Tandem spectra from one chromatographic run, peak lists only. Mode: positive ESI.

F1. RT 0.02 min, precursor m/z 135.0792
83.025 → 3
84.033 → 12
93.045 → 100
94.053 → 81
135.079 → 60

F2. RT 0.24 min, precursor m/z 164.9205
62.983 → 45
69.034 → 2
85.029 → 2
97.029 → 2
104.993 → 100
119.019 → 3
120.003 → 2
142.035 → 6
164.920 → 12

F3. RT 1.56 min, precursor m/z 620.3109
70.066 → 100
86.097 → 9
104.054 → 5
183.149 → 37
211.144 → 25
229.154 → 10
279.134 → 30
342.184 → 8
410.174 → 7
620.311 → 22

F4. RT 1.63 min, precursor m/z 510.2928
70.066 → 100
72.081 → 5
86.097 → 48
110.072 → 3
120.081 → 2
126.091 → 2
169.133 → 4
215.139 → 98
229.154 → 4
510.290 → 6

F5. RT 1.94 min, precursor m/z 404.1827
70.066 → 100
86.097 → 2
120.081 → 14
187.108 → 26
190.086 → 5
315.135 → 7

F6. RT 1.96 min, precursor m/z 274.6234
84.045 → 28
86.097 → 100
89.973 → 12
100.092 → 10
151.039 → 18
157.026 → 12
159.823 → 10
173.960 → 21
233.981 → 20
257.108 → 51

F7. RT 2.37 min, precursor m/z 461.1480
112.991 → 7
131.001 → 13
149.013 → 7
207.033 → 4
225.043 → 10
285.079 → 4
303.090 → 5
341.106 → 34
415.142 → 100
461.149 → 29

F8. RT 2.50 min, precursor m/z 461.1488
112.991 → 4
131.002 → 13
149.012 → 15
207.033 → 4
225.043 → 13
243.053 → 4
303.091 → 5
341.106 → 37
415.142 → 100
461.149 → 53

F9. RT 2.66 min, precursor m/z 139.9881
56.966 → 7
57.936 → 6
74.097 → 100
98.985 → 4
114.090 → 14
116.973 → 26
122.061 → 2
129.979 → 2
134.997 → 2

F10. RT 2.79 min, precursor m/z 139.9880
56.966 → 7
57.936 → 4
74.097 → 100
98.985 → 3
114.089 → 14
116.972 → 24

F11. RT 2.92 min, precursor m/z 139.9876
56.966 → 5
57.936 → 4
74.097 → 100
98.985 → 3
114.089 → 15
116.972 → 23

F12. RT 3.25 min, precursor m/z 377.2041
55.055 → 9
69.071 → 20
83.086 → 9
104.969 → 20
122.979 → 13
135.081 → 10
209.117 → 9
359.193 → 11
377.202 → 100

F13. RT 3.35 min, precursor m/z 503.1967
131.002 → 9
148.005 → 12
149.013 → 15
225.044 → 12
303.090 → 4
340.100 → 6
341.107 → 27
383.154 → 13
457.191 → 100
503.196 → 9

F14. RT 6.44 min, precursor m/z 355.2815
97.046 → 2
102.882 → 2
214.873 → 4
218.868 → 9
231.849 → 2
276.873 → 3
308.900 → 27
326.911 → 5
331.915 → 10
355.281 → 100

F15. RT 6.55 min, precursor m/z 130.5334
72.082 → 3
72.938 → 3
77.999 → 4
84.045 → 6
87.005 → 100
96.010 → 21
113.964 → 28

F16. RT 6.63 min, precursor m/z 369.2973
290.855 → 8
369.298 → 100

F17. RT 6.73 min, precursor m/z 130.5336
72.082 → 2
72.938 → 2
77.999 → 4
84.045 → 2
87.005 → 100
96.010 → 21
113.964 → 25

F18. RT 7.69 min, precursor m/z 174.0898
52.019 → 2
65.027 → 11
92.037 → 73
106.053 → 14
107.048 → 3
111.055 → 2
132.056 → 3
133.063 → 53
147.079 → 11
174.090 → 100

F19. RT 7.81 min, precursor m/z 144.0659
55.055 → 6
60.045 → 9
72.082 → 23
81.071 → 8
84.045 → 4
85.029 → 33
98.097 → 100
116.108 → 5
126.055 → 7
144.066 → 33

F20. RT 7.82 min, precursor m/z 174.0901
65.027 → 12
92.037 → 66
106.053 → 12
107.048 → 3
111.056 → 3
132.056 → 3
133.064 → 54
134.071 → 2
147.079 → 9
174.090 → 100

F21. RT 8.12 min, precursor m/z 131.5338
62.930 → 9
85.077 → 5
86.097 → 8
88.005 → 82
91.030 → 65
97.010 → 100
106.015 → 13
115.965 → 25
116.972 → 8
121.967 → 7

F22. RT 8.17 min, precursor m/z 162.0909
79.030 → 3
80.038 → 100
81.045 → 5
82.053 → 4
93.045 → 3
120.056 → 20
121.064 → 60
122.067 → 8
139.074 → 3
162.088 → 16

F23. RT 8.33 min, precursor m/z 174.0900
52.019 → 2
65.027 → 11
92.037 → 68
106.053 → 13
111.056 → 3
132.056 → 3
133.063 → 51
147.079 → 8
165.009 → 4
174.090 → 100

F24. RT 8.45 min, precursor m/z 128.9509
57.034 → 7
69.935 → 5
83.050 → 6
85.007 → 15
86.007 → 100
94.013 → 6
95.012 → 22
111.969 → 27
112.100 → 21
123.966 → 9

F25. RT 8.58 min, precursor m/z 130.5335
71.930 → 4
72.938 → 4
77.999 → 4
87.005 → 100
89.940 → 3
96.010 → 17
107.951 → 3
113.964 → 27
125.961 → 7

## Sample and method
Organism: Solanum tuberosum
Acquired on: Orbitrap
Study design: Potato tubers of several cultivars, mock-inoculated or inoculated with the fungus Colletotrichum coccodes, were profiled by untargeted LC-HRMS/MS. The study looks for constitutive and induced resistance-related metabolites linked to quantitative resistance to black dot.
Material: tuber skin (periderm)
Extract: methanol with 1% acetic acid
Accession: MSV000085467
